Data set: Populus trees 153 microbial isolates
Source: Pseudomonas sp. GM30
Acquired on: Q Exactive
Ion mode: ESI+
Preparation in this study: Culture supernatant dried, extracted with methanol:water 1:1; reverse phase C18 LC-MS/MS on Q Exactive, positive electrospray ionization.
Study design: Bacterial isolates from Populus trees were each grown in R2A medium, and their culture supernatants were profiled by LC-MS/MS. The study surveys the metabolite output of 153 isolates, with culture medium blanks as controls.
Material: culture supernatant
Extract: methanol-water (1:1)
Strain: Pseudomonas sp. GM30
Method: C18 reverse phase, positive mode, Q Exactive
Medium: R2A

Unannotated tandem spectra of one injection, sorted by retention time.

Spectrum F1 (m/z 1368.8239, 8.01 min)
284.1607 : 29
284.2225 : 19
284.2587 : 45
312.1559 : 61
312.2536 : 82
383.2296 : 27
482.2872 : 19
510.3180 : 100
623.4022 : 77
643.3553 : 17

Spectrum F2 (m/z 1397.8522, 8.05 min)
282.2427 : 35
310.2381 : 71
312.1559 : 44
365.2187 : 15
383.2308 : 21
508.3023 : 100
558.2772 : 22
621.3864 : 83
622.3882 : 17
734.4728 : 23

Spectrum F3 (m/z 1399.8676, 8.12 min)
284.1609 : 23
284.2592 : 45
296.1974 : 22
312.1558 : 56
312.2538 : 64
383.2283 : 30
510.3178 : 93
558.2781 : 47
623.4023 : 100
736.4822 : 23

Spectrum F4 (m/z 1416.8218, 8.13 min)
149.9072 : 5
174.9720 : 5
215.0211 : 6
271.0893 : 6
592.0845 : 6
636.1841 : 6
729.6608 : 7
889.6337 : 7
992.5612 : 10
1416.8229 : 100

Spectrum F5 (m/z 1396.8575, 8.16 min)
213.0874 : 29
284.2585 : 50
296.1971 : 28
312.1564 : 22
312.2535 : 100
383.2298 : 36
510.3171 : 32
524.3344 : 68
623.4028 : 28
637.4183 : 55

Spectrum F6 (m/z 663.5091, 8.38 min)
250.2533 : 8
495.2667 : 12
504.4785 : 18
505.4819 : 4
522.4887 : 100
523.4921 : 22
551.3290 : 7
